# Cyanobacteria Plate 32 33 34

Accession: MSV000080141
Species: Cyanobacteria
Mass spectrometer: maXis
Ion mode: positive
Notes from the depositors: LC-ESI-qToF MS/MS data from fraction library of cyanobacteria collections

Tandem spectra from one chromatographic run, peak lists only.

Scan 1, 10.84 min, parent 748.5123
748.504	100
549.360	58
117.093	57
665.442	50
607.405	46
175.135	41
745.482	36
447.293	36
161.116	35
493.279	35
173.117	32
375.236	32
389.256	31
608.402	30

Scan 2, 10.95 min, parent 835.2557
835.259	100
117.091	88
651.431	68
709.471	56
665.441	53
173.117	52
491.319	48
593.385	45
607.406	42
695.458	41
825.559	41
219.159	39
767.511	39
549.364	39

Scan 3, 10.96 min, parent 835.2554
549.360	100
175.135	94
835.253	86
665.443	75
535.341	73
607.403	71
117.091	66
710.481	64
161.117	57
593.388	55
651.427	54
767.511	53
103.075	52
115.075	47

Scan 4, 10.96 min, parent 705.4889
505.333	100
563.376	97
705.495	75
702.473	70
491.321	62
233.174	60
447.296	55
607.400	55
389.255	53
593.387	48
549.363	48
608.416	47
215.143	46
699.483	45

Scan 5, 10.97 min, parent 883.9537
161.118	100
491.318	99
117.091	86
883.957	86
233.176	84
709.471	84
812.545	77
150.095	72
869.575	72
593.387	70
535.348	69
767.520	67
447.293	67
651.422	64

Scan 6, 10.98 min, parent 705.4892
705.487	100
389.253	79
563.376	69
175.132	63
621.421	56
505.334	49
101.059	47
665.441	47
447.291	45
549.358	41
679.456	41
491.319	41
117.090	39
607.400	38

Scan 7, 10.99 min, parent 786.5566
786.555	100
161.118	86
175.134	80
607.401	77
563.464	74
117.091	70
665.444	69
389.251	68
549.360	68
723.495	63
783.202	62
593.389	60
709.469	59
447.292	58

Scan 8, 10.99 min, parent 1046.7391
173.118	100
1046.744	90
563.376	62
115.075	54
117.091	49
505.339	49
233.176	47
186.127	46
175.132	44
185.115	43
231.159	43
607.416	43
506.340	40
621.415	39

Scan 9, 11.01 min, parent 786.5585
786.562	100
433.276	85
607.404	84
447.293	81
782.867	80
505.333	79
665.443	77
117.091	75
491.316	74
782.535	73
723.484	73
563.375	68
549.359	67
375.236	64

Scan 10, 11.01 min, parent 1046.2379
1046.242	100
115.075	58
505.335	53
173.116	49
175.133	48
117.089	45
214.136	43
607.405	41
447.289	41
186.121	40
231.157	39
853.587	36
563.373	35
233.175	34

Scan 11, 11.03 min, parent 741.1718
285.243	100
741.166	85
335.257	55
563.466	54
549.361	33
739.512	32
175.131	30
545.458	29
286.246	29
665.446	28
261.224	28
505.337	26
389.250	25
564.471	24

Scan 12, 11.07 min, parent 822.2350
822.237	100
115.076	80
491.315	75
819.560	75
819.212	71
175.134	68
147.103	65
820.573	64
433.274	59
818.876	59
161.119	57
709.475	55
447.294	55
117.092	54

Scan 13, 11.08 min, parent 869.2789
175.133	100
161.117	100
651.426	98
117.091	96
233.174	91
549.365	82
607.404	74
505.333	74
491.321	73
231.156	66
811.535	65
665.443	64
709.470	64
593.392	64

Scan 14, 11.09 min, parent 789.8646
789.865	100
788.214	42
787.878	25
607.403	12
665.444	9
491.321	8
117.091	8
549.364	8
782.537	8
505.336	8
433.278	7
563.377	7
723.485	7
787.230	6

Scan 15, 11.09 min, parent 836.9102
836.911	100
835.257	29
613.485	20
549.361	17
834.923	17
161.117	17
491.319	15
117.091	15
173.116	14
665.443	13
651.429	13
593.388	13
563.377	12
505.335	12

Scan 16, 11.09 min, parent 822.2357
822.234	100
117.092	55
549.358	44
819.214	44
651.433	42
173.117	40
820.247	38
820.592	37
491.323	36
767.520	34
115.076	34
709.474	32
175.131	30
607.409	28

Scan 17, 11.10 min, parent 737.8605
665.444	100
621.414	97
733.504	97
549.362	94
505.335	92
175.134	87
735.501	85
447.293	82
607.398	81
117.091	78
563.376	71
679.455	68
115.076	68
723.483	68

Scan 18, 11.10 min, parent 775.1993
773.518	100
117.091	40
173.117	36
161.117	32
549.359	30
115.075	29
175.130	24
665.433	20
563.384	19
371.097	17
389.249	17
219.161	16
233.173	15
355.070	15

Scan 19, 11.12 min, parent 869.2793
491.321	100
175.133	89
869.286	87
549.361	79
117.091	72
161.117	72
535.346	67
709.470	67
799.537	57
593.391	56
433.278	55
607.400	54
695.457	50
753.502	50

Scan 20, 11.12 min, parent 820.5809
549.360	100
651.430	97
607.406	97
593.387	96
491.321	93
433.277	84
820.581	83
175.133	83
161.118	74
115.076	73
117.091	72
818.877	72
233.175	71
767.512	68

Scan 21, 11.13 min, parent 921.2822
921.282	100
919.632	36
117.093	34
767.520	29
919.292	28
103.076	28
549.358	27
179.115	25
607.399	25
447.297	23
161.117	23
797.522	22
709.470	22
535.343	21

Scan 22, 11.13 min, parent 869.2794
869.281	100
175.132	42
117.091	42
549.356	40
651.434	40
433.275	38
115.075	35
161.117	33
723.483	33
665.441	31
607.403	31
477.306	30
579.370	30
709.473	30

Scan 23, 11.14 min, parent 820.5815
820.579	100
433.276	85
607.403	75
709.473	72
233.174	71
665.440	71
818.880	69
175.133	67
117.091	66
491.322	65
651.425	64
549.361	59
563.380	57
593.385	54

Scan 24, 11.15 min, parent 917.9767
917.980	100
915.594	99
161.116	74
535.345	71
914.592	68
115.076	68
549.356	64
117.093	62
477.303	62
913.588	58
753.494	54
665.437	48
103.075	48
101.060	48

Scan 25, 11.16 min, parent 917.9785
913.585	100
117.091	97
917.974	77
175.131	76
915.597	75
914.598	68
607.406	60
549.363	53
115.076	49
433.279	49
173.117	48
157.102	47
593.384	44
172.107	43

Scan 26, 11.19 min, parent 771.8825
313.274	100
607.400	48
497.307	46
175.135	46
770.181	41
173.117	40
549.360	39
771.885	38
563.375	35
491.321	34
768.526	34
517.278	30
590.482	30
447.292	28

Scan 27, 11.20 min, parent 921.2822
921.283	100
919.631	43
919.292	42
175.134	23
917.986	18
607.405	18
918.651	17
161.118	17
549.360	16
447.289	15
147.101	15
103.076	15
117.091	14
593.383	14

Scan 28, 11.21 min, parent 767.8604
313.274	100
589.485	49
665.445	25
175.134	24
549.358	23
333.243	22
389.254	22
117.092	22
607.404	20
161.117	18
233.174	18
314.276	18
505.333	18
621.417	17

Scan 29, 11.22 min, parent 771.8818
770.177	100
505.334	83
313.274	83
607.403	83
491.317	77
723.484	77
665.447	77
549.360	75
771.882	71
175.133	66
767.518	65
666.447	59
389.251	58
593.387	57

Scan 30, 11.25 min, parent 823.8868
823.888	100
822.237	63
821.900	38
607.404	10
117.092	10
665.445	10
549.360	9
491.320	8
593.386	8
433.276	8
505.337	7
709.468	7
820.580	7
389.250	7

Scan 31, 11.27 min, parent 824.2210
824.223	100
822.568	48
822.236	47
821.899	42
117.090	10
767.514	10
607.399	9
433.278	9
549.362	8
820.582	8
563.375	8
816.889	7
389.249	7
491.319	7

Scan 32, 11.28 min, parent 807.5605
807.557	100
804.537	85
805.206	74
804.203	67
175.131	62
549.364	59
804.873	58
491.319	58
219.159	57
161.116	55
389.250	51
433.275	50
607.405	50
115.075	47

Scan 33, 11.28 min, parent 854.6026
175.134	100
665.442	85
115.074	82
709.468	77
117.090	75
491.320	75
549.361	73
651.424	71
854.609	70
593.390	68
767.508	67
161.119	63
233.174	63
419.261	61

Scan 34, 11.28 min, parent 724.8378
685.435	100
686.439	48
721.494	14
724.839	13
687.444	10
389.248	9
447.295	9
663.448	9
505.335	9
722.503	8
721.822	7
722.724	7
621.417	7
664.453	7

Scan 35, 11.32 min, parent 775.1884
775.190	100
773.533	44
773.201	23
505.335	11
447.294	10
607.403	9
665.448	9
175.133	8
549.363	7
767.862	7
767.520	7
117.092	7
563.376	7
621.418	7

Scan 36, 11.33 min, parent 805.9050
805.903	100
804.205	90
433.273	75
117.091	73
723.484	73
665.445	72
175.134	72
505.336	66
233.174	60
607.401	57
161.118	52
767.509	50
803.216	48
593.387	46

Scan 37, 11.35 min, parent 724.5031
724.504	100
722.479	27
685.433	26
447.291	22
389.248	21
686.440	21
505.337	18
117.091	18
621.414	17
722.221	17
491.318	16
563.378	16
469.276	16
721.973	15

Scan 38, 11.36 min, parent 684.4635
447.287	100
491.319	94
389.254	92
477.307	77
593.380	76
505.331	75
665.444	73
497.318	71
664.452	64
331.209	62
549.363	61
157.121	60
233.175	58
651.432	57

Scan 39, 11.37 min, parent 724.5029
724.504	100
505.332	23
722.226	20
685.434	19
721.484	18
718.827	16
679.457	16
722.478	16
722.733	15
447.295	14
563.375	13
719.498	13
117.091	13
469.278	12

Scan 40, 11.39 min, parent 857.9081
857.910	100
856.257	48
855.920	26
855.274	8
854.270	8
491.320	7
709.472	7
854.943	7
607.401	7
767.510	6
593.387	6
854.609	6
549.360	6
723.485	6

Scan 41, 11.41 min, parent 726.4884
726.492	100
285.243	38
723.499	31
563.375	28
724.498	27
117.090	19
505.337	18
447.294	18
724.840	18
337.273	17
389.253	15
621.416	15
679.460	14
685.435	13

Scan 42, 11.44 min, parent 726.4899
726.489	100
285.242	56
337.274	42
724.839	41
117.092	35
724.500	33
547.470	30
389.248	28
447.291	24
505.337	22
686.436	22
286.245	21
685.439	20
621.417	20

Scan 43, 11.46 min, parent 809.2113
809.212	100
807.559	48
807.223	32
607.401	9
549.363	8
709.471	8
491.318	8
767.512	7
665.442	7
447.293	7
781.526	7
723.488	6
505.333	6
805.910	6

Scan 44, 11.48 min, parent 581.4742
581.473	100
157.124	10
254.281	8
579.353	8
579.215	7
282.310	5

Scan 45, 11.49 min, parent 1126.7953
1126.797	100
563.377	65
825.552	55
175.133	49
117.093	49
389.246	49
505.335	48
665.445	47
173.116	46
99.080	44
233.173	41
157.124	38
178.109	37
219.158	36

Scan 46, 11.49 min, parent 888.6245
161.118	100
665.437	89
709.468	88
117.092	78
888.618	75
723.484	67
607.399	66
563.372	66
375.237	61
143.107	57
173.118	56
767.510	56
549.361	55
753.495	52

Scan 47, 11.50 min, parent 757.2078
621.417	100
607.400	99
505.335	95
549.362	89
447.293	88
757.211	83
665.443	82
679.462	74
563.376	73
755.502	71
753.514	66
491.318	65
175.134	64
389.250	63

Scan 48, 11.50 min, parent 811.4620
809.213	100
809.546	86
808.876	83
809.879	49
811.463	24
807.892	13
583.252	7
555.219	6
665.445	5
549.365	5
807.558	5
807.223	5
621.416	5
723.492	5

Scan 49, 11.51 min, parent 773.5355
773.532	100
549.359	30
117.093	27
505.332	25
447.295	24
767.861	23
665.443	22
491.321	19
771.888	19
768.193	17
389.252	16
771.539	16
563.376	15
621.421	14

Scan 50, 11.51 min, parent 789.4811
789.481	100
563.466	25
723.492	19
564.469	17
607.404	15
505.333	15
208.138	13
325.235	13
389.249	12
621.414	12
447.290	12
767.514	11
175.132	10
115.077	10

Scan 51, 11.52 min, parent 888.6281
888.629	100
161.117	80
607.404	57
117.091	57
491.316	57
115.075	56
593.385	55
535.351	53
695.458	47
767.514	45
709.474	45
549.361	44
885.594	43
433.280	40

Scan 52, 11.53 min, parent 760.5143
760.514	100
758.859	16
758.523	16
563.380	12
505.335	10
447.292	10
665.445	9
607.404	8
175.133	8
117.092	8
433.279	8
621.418	7
753.185	7
389.254	7

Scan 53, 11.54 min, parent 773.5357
773.535	100
311.258	34
117.090	29
233.174	28
495.293	27
337.272	26
768.192	24
771.882	24
375.235	23
208.138	22
665.447	22
549.360	22
175.133	21
447.295	21

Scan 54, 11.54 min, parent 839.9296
839.929	100
549.360	74
651.427	70
838.226	65
593.388	65
665.447	64
175.133	62
491.319	58
709.470	58
767.513	57
233.175	54
433.277	51
607.406	47
375.235	46

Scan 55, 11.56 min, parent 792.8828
789.479	100
790.482	77
563.464	73
792.882	54
564.469	53
325.231	32
790.189	30
789.866	29
173.119	28
433.274	26
117.091	23
175.133	23
607.398	22
505.336	21

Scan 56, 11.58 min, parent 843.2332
843.235	100
841.582	46
841.249	28
549.361	10
665.442	8
505.335	8
767.510	7
607.405	7
115.075	7
840.261	7
117.091	6
839.580	6
839.928	6
433.277	6

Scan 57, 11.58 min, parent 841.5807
841.583	100
839.586	23
839.929	19
433.278	14
709.474	14
549.358	14
375.238	13
447.287	12
723.485	12
838.560	12
161.115	11
491.322	11
836.242	11
175.132	10

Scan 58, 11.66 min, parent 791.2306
789.480	100
563.465	81
607.403	59
791.231	45
665.443	44
389.251	40
563.376	37
447.294	37
175.133	35
787.536	35
549.361	34
117.091	33
491.323	33
115.076	32

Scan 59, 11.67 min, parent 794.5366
794.538	100
792.884	37
792.550	23
607.406	11
505.334	11
665.448	10
117.091	10
563.378	10
447.294	9
621.421	9
549.363	8
175.133	8
767.517	8
491.319	8

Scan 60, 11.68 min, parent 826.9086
117.092	100
824.223	95
823.886	84
823.552	75
826.911	69
549.358	60
824.544	57
161.117	57
173.117	55
175.133	50
523.477	47
824.901	46
767.519	44
115.075	44

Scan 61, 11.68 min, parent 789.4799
789.479	100
665.448	51
505.336	50
447.295	48
607.400	45
549.360	45
723.486	43
117.091	41
563.463	38
331.211	38
491.318	37
621.418	37
433.277	36
563.380	34

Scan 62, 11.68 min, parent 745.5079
745.507	100
563.381	40
505.334	40
607.402	34
679.458	32
621.420	31
285.245	28
743.850	28
175.131	27
447.291	23
389.254	22
117.092	21
173.117	20
491.321	20

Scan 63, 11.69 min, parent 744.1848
744.194	100
175.132	98
505.335	92
621.416	82
563.378	80
447.291	78
741.163	77
607.401	73
389.248	70
665.437	70
737.505	67
741.506	67
535.344	59
173.116	56

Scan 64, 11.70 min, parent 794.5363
794.538	100
792.883	38
792.550	22
665.447	10
563.379	10
491.322	8
447.295	7
505.337	7
389.252	7
791.566	6
175.133	6
781.531	6
549.359	6
607.405	6

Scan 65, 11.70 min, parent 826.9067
823.890	100
826.906	83
824.219	60
491.317	42
823.550	35
825.264	30
233.175	29
115.075	27
824.895	25
607.398	25
665.445	24
433.273	23
621.419	23
161.117	23

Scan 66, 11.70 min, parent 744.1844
175.134	100
744.190	97
117.091	93
505.335	82
679.467	81
563.376	75
447.292	74
738.508	69
389.251	67
740.828	67
741.502	60
621.419	55
233.174	52
665.450	50

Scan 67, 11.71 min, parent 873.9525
872.242	100
873.951	97
175.133	96
173.116	93
665.446	82
491.317	79
433.276	76
709.473	71
607.400	69
695.453	68
871.269	64
549.363	61
811.538	60
767.514	60

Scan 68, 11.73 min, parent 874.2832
491.318	100
874.288	98
607.405	90
117.092	81
175.132	79
161.117	78
825.561	73
872.582	69
389.250	68
549.359	66
665.438	62
651.431	61
433.278	61
723.486	60

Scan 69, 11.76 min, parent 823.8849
433.275	100
823.891	97
709.469	90
117.091	83
233.174	79
491.320	67
665.441	66
549.357	63
607.405	63
821.228	61
563.377	57
389.254	57
447.294	56
767.509	53

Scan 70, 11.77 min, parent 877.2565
877.258	100
875.604	61
875.272	33
651.430	9
549.363	8
709.469	7
874.289	7
161.116	7
607.402	6
869.590	6
491.320	6
117.091	6
447.293	6
535.344	6

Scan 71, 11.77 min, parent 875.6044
875.606	100
873.949	29
117.091	18
665.443	18
491.317	15
651.429	15
767.509	15
549.362	15
593.382	14
447.289	14
115.075	13
161.116	13
607.401	13
872.921	13

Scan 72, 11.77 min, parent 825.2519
665.446	100
825.258	97
607.402	97
823.553	92
549.359	86
175.133	77
723.489	74
491.321	74
621.417	67
433.279	63
447.291	60
709.471	60
651.426	53
767.511	53

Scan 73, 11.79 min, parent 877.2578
877.259	100
875.608	41
875.271	24
607.405	7
117.092	7
651.430	6
874.283	6
709.469	6
549.361	6
767.511	6
593.390	5
665.441	5
869.588	5
491.320	5

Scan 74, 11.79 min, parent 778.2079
775.531	100
776.539	42
775.185	28
774.859	28
778.207	26
175.133	20
117.091	18
233.176	18
389.251	17
775.861	17
447.297	16
505.335	16
563.375	15
607.399	15

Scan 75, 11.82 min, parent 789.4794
789.480	100
563.463	40
607.404	39
117.092	34
563.377	34
549.362	33
621.417	32
447.294	29
505.332	29
781.531	28
665.447	27
433.276	24
723.487	24
389.251	23

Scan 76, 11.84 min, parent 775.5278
775.529	100
447.292	47
563.374	42
389.252	37
621.420	36
607.402	33
773.515	32
665.444	31
723.491	30
773.866	28
117.091	26
773.251	25
679.461	25
313.199	25

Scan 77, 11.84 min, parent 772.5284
389.253	100
447.291	92
563.373	90
665.441	77
117.091	75
233.174	64
505.337	62
619.400	61
433.277	58
735.480	52
621.414	51
710.478	51
491.321	49
550.360	48

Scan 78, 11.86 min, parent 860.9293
857.910	100
860.935	95
858.249	94
175.132	81
857.580	80
858.587	51
115.076	50
117.092	47
651.429	43
447.295	43
858.925	40
723.487	39
491.316	39
665.446	37

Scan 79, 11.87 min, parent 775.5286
775.533	100
389.251	32
665.444	27
117.092	26
447.293	22
505.336	20
621.420	19
607.400	18
563.378	17
115.075	16
549.358	15
679.456	15
723.487	15
767.515	14

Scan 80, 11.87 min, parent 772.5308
505.336	100
389.252	75
175.134	74
313.275	72
563.376	69
447.289	68
549.355	67
607.402	67
665.444	64
723.486	64
244.170	62
173.118	59
621.416	55
772.537	55

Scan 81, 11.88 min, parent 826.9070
826.908	100
607.402	26
665.447	23
825.253	20
549.362	20
117.091	19
824.920	17
491.320	17
563.376	17
709.471	17
723.487	16
389.250	14
621.420	14
651.429	14

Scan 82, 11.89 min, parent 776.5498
563.375	100
773.530	98
665.448	83
505.334	80
621.417	70
549.358	69
117.092	64
723.488	64
773.266	63
389.252	59
737.499	57
680.461	56
447.291	56
607.401	54

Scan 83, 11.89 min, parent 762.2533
760.514	100
760.181	56
762.258	19
759.199	19
758.527	16
433.281	13
117.090	13
447.289	13
491.316	12
103.074	12
219.161	12
621.421	11
723.472	11
313.198	11

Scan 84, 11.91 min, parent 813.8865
811.460	100
813.885	13
173.118	6
161.116	5
583.249	5
175.133	5
665.447	5
447.288	5
809.872	4
117.092	4
812.225	4
555.222	4
433.275	4
231.160	4

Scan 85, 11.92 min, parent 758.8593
758.865	100
621.408	53
115.075	52
491.319	45
651.426	39
433.277	39
147.100	38
161.118	38
194.122	38
237.154	34
755.497	34
695.460	32
448.299	31
680.463	31

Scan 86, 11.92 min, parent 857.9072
665.442	100
549.361	81
825.554	80
709.472	79
651.430	76
857.903	75
607.400	65
447.293	63
175.134	59
161.118	58
723.486	57
781.535	54
491.319	49
768.514	47

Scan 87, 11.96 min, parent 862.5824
862.584	100
860.929	28
860.597	27
859.614	8
665.443	6
607.404	6
117.092	6
447.292	6
858.930	6
767.513	5
709.467	5
433.278	5
219.160	5
505.336	4

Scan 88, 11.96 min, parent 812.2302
809.544	100
809.211	96
812.229	71
808.875	60
583.252	43
117.093	33
607.403	32
433.278	30
809.882	30
389.251	29
233.176	29
709.468	28
563.380	27
505.335	26

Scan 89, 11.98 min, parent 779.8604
779.861	100
778.210	29
777.876	17
505.335	8
563.378	8
607.402	7
737.501	7
665.445	7
117.091	7
447.294	7
776.541	6
389.253	5
679.462	5
621.417	5

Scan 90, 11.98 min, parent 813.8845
811.460	100
813.887	65
811.895	17
812.229	17
583.245	9
607.402	8
549.365	8
175.135	8
505.333	6
621.419	6
679.463	6
781.532	6
665.450	6
491.323	5

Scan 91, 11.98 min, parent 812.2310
809.212	100
809.541	97
812.233	78
808.877	67
583.250	53
175.133	50
809.880	49
607.402	46
117.090	43
505.337	43
665.441	39
563.379	38
555.222	37
810.230	31
